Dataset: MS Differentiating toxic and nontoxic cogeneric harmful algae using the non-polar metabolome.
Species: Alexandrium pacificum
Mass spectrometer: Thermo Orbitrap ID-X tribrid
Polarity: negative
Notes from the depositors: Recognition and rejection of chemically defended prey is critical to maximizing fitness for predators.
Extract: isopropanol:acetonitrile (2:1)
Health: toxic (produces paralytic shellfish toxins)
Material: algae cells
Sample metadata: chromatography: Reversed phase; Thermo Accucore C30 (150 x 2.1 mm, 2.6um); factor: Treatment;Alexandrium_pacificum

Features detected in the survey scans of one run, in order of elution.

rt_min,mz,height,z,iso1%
2.85,832.477,1.2e5,-,-
2.85,447.276,1.1e5,-,-
2.86,1916.125,4.5e5,1,126
2.86,1117.542,2.9e5,1,76
2.86,1726.043,2.9e5,-,-
2.86,665.483,2.2e5,-,-
2.86,1020.554,1.4e5,-,-
2.86,829.532,1.3e5,-,-
2.86,807.455,1.3e5,-,-
2.86,639.463,1.1e5,-,-
2.87,957.559,4.9e5,1,57
2.87,788.486,4.2e5,-,-
2.87,173.435,3.7e5,-,-
2.87,826.475,1.4e5,-,-
2.87,957.704,1.1e5,-,-
2.88,425.364,5.5e5,1,32
2.88,1072.555,5.4e5,1,42
2.88,767.474,4.0e5,1,60
2.88,740.532,2.9e5,-,-
2.88,925.463,2.7e5,-,-
2.88,911.585,2.7e5,-,-
2.88,590.447,2.2e5,1,36
2.88,957.545,1.8e5,-,-
2.88,806.917,1.6e5,-,-
2.88,655.396,1.6e5,-,-
2.88,716.451,1.5e5,-,-
2.88,820.122,1.5e5,-,-
2.88,963.471,1.4e5,-,-
2.88,691.552,1.3e5,-,-
2.88,722.566,1.1e5,-,-
2.89,861.483,5.7e5,1,56
2.89,839.564,4.4e5,1,47
2.89,1965.141,4.3e5,1,49
2.89,1727.041,3.5e5,1,47
2.89,703.456,3.0e5,1,56
2.89,724.501,2.0e5,-,-
2.89,869.489,1.9e5,-,-
2.89,677.440,1.4e5,-,-
2.89,698.523,1.1e5,-,-
2.90,580.339,3.6e5,1,36
2.90,680.511,3.6e5,1,59
2.90,796.468,3.1e5,-,-
2.90,750.478,2.8e5,-,-
2.90,767.462,2.2e5,1,72
2.90,672.461,2.2e5,-,-
2.90,761.487,1.9e5,-,-
2.90,459.327,1.4e5,-,-
2.90,632.453,1.1e5,-,-
2.90,589.447,5.4e5,-,-
2.90,680.474,4.4e5,1,41
2.90,637.541,3.2e5,-,-
2.90,662.464,2.9e5,-,-
2.90,1037.240,2.0e5,-,-
2.90,533.459,1.9e5,-,-
2.90,505.333,1.7e5,-,-
2.90,695.583,1.4e5,-,-
2.90,673.407,1.3e5,-,-
2.90,895.554,1.1e5,-,-
2.91,639.448,6.9e5,1,29
2.91,539.469,6.9e5,1,33
2.91,723.484,6.6e5,1,47
2.91,565.483,4.9e5,1,58
2.91,521.459,4.7e5,1,42
2.91,1027.564,4.4e5,1,69
2.91,803.198,4.3e5,1,66
2.91,637.386,4.2e5,-,-
2.91,669.437,3.9e5,-,-
2.91,950.601,3.2e5,-,-
2.91,1939.133,1.8e5,-,-
2.91,597.509,1.7e5,-,-
2.91,861.471,1.6e5,2,59
2.91,679.396,1.6e5,-,-
2.91,770.498,1.5e5,-,-
2.91,735.505,1.4e5,-,-
2.91,748.462,1.3e5,-,-
2.91,726.444,1.3e5,-,-
2.91,666.539,1.2e5,-,-
2.91,681.495,1.1e5,-,-
2.92,625.385,6.2e5,1,38
2.92,787.467,2.8e5,1,55
2.92,693.494,1.8e5,-,-
2.92,789.537,1.8e5,-,-
2.92,701.440,1.5e5,-,-
2.93,867.559,5.7e5,1,56
2.93,872.010,2.7e5,-,-
2.93,927.533,1.8e5,1,63
2.93,487.395,1.4e5,-,-
2.93,345.104,1.3e5,-,-
2.93,525.490,1.1e5,-,-
2.94,969.536,1.7e5,-,-
2.94,830.429,1.4e5,-,-
2.94,547.474,1.4e5,-,-
2.94,355.285,1.1e5,-,-
2.95,898.626,4.9e5,1,64
2.95,823.569,4.7e5,1,74
2.95,1047.552,4.0e5,1,52
2.95,778.457,3.8e5,1,35
2.95,655.413,3.5e5,1,46
2.95,689.500,2.7e5,1,48
2.95,770.543,2.7e5,1,56
2.95,732.467,2.2e5,1,46
2.95,711.423,2.1e5,1,48
2.95,693.437,1.5e5,-,-
2.95,838.530,1.4e5,-,-
2.96,462.359,5.7e5,1,25
2.96,664.479,4.3e5,-,-
2.96,467.448,2.5e5,1,39
2.96,1002.689,2.2e5,1,70
2.96,678.495,2.0e5,1,49
2.96,623.453,2.0e5,1,40
2.96,654.450,2.0e5,-,-
2.96,403.346,1.9e5,-,-
2.96,560.398,1.6e5,-,-
2.96,291.008,1.5e5,-,-
2.96,903.473,1.5e5,1,78
2.96,781.752,1.3e5,-,-
2.96,578.487,1.3e5,-,-
2.96,749.451,1.2e5,-,-
2.96,878.590,1.1e5,-,-
2.97,565.447,6.4e5,1,38
2.97,883.483,6.2e5,1,54
2.97,579.499,4.3e5,-,-
2.97,805.466,3.2e5,1,29
2.97,806.564,3.0e5,1,53
2.97,853.580,2.5e5,1,40
2.97,865.543,2.5e5,1,36
2.97,527.353,2.0e5,-,-
2.97,1255.670,1.6e5,1,54
2.97,760.514,1.4e5,-,-
2.97,423.007,1.4e5,-,-
2.97,409.369,1.4e5,-,-
2.98,827.496,4.5e5,-,-
2.98,769.465,3.0e5,1,31
2.98,686.477,2.5e5,-,-
2.98,810.483,2.1e5,-,-
2.98,814.548,1.7e5,-,-
2.98,691.479,1.6e5,-,-
2.98,913.601,1.5e5,-,-
2.98,665.417,1.4e5,-,-
2.99,953.473,6.6e5,1,57
2.99,1609.993,2.8e5,1,83
2.99,591.463,2.7e5,1,27
2.99,782.488,1.6e5,-,-
2.99,497.422,1.5e5,-,-
2.99,658.482,1.3e5,-,-
3.00,668.511,7.3e5,1,36
3.00,618.458,5.3e5,1,39
3.00,554.487,3.0e5,-,-
3.00,856.485,2.0e5,-,-
3.00,795.493,1.6e5,-,-
3.01,695.510,5.4e5,1,31
3.01,465.396,5.0e5,1,40
3.01,1631.981,4.6e5,1,100
3.01,168.836,4.3e5,-,-
3.01,1824.077,2.2e5,1,104
3.01,793.490,1.9e5,-,-
3.01,174.829,1.9e5,-,-
3.01,346.177,1.7e5,-,-
3.01,1097.567,1.5e5,1,85
3.01,828.518,1.4e5,-,-
3.01,687.480,1.4e5,-,-
3.01,865.492,1.3e5,-,-
3.02,170.833,6.5e5,-,-
3.02,172.830,5.0e5,-,-
3.02,1732.014,4.1e5,1,85
3.02,553.449,1.4e5,1,42
3.02,811.537,1.2e5,1,63
3.02,174.827,1.2e5,-,-
3.02,1923.101,1.2e5,-,-
3.02,197.808,4.6e5,-,-
3.02,195.811,3.3e5,-,-
3.02,940.513,2.1e5,1,69
3.02,199.805,2.0e5,-,-
3.02,586.414,1.2e5,-,-
3.03,851.495,7.0e5,1,44
3.03,651.484,2.1e5,1,51
3.03,898.573,2.0e5,-,-
3.03,589.447,1.9e5,1,53
3.03,905.471,1.4e5,1,61
3.03,919.688,1.1e5,-,-
3.04,383.353,4.6e5,1,24
3.04,1051.255,2.1e5,-,-
3.04,967.665,1.8e5,1,50
3.04,539.506,1.7e5,-,-
3.04,771.484,1.3e5,1,71
3.04,616.466,1.1e5,-,-
3.05,929.549,1.5e5,1,54
3.05,933.695,1.4e5,-,-
3.05,398.372,1.1e5,-,-
3.06,897.570,3.3e5,-,-
3.06,821.493,2.4e5,2,72
3.06,1071.633,1.5e5,1,59
3.06,837.585,1.3e5,1,64
3.06,575.468,1.2e5,-,-
3.07,846.574,3.5e5,1,51
3.07,883.483,2.4e5,1,51
3.07,797.451,2.3e5,-,-
3.07,837.516,1.4e5,-,-
3.07,1073.568,1.2e5,-,-
3.07,959.570,1.2e5,-,-
